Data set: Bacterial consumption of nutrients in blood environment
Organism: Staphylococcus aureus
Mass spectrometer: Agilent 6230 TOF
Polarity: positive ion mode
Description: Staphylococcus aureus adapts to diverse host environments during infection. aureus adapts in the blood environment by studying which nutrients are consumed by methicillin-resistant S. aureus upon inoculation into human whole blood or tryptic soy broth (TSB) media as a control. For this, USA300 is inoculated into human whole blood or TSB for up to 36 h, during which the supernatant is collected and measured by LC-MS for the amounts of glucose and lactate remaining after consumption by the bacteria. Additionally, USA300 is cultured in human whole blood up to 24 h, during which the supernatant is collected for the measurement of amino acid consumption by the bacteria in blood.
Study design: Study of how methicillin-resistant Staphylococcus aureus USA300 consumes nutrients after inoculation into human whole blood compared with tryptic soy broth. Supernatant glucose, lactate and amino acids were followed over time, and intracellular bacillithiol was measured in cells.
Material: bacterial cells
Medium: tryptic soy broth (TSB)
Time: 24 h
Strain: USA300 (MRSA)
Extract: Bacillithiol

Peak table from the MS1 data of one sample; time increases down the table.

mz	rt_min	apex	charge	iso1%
243.163	9.60	6.2e3	-	-
676.600	9.61	1.2e4	1	47
234.187	9.61	1.1e4	-	-
457.353	9.63	6.7e3	-	-
350.333	9.65	1.0e4	-	-
222.160	9.65	7.2e3	-	-
940.394	9.65	6.8e3	1	73
254.168	9.66	1.9e4	-	-
186.116	9.66	1.4e4	-	-
215.140	9.66	6.5e3	-	-
523.414	9.68	1.9e4	-	-
184.098	9.68	1.8e4	-	-
264.198	9.68	1.4e4	-	-
487.366	9.68	1.2e4	-	-
301.180	9.69	1.6e4	-	-
128.108	9.69	1.4e4	-	-
448.261	9.69	1.0e4	-	-
393.214	9.69	9.3e3	-	-
269.110	9.69	8.7e3	-	-
286.181	9.69	8.4e3	-	-
394.248	9.69	6.2e3	-	-
148.120	9.71	1.5e4	-	-
541.248	9.71	1.4e4	-	-
673.324	9.71	1.4e4	-	-
624.338	9.71	8.8e3	-	-
203.107	9.71	6.7e3	-	-
638.256	9.71	6.3e3	-	-
200.131	9.73	1.4e4	-	-
299.053	9.73	1.3e4	-	-
86.060	9.73	9.4e3	-	-
188.205	9.73	8.2e3	-	-
170.156	9.73	6.5e3	-	-
206.134	9.74	3.1e4	-	-
74.061	9.74	1.2e4	-	-
429.325	9.74	1.2e4	-	-
256.053	9.74	1.1e4	-	-
202.219	9.74	8.8e3	-	-
715.309	9.74	8.8e3	-	-
422.237	9.74	6.4e3	-	-
277.069	9.76	4.1e4	1	11
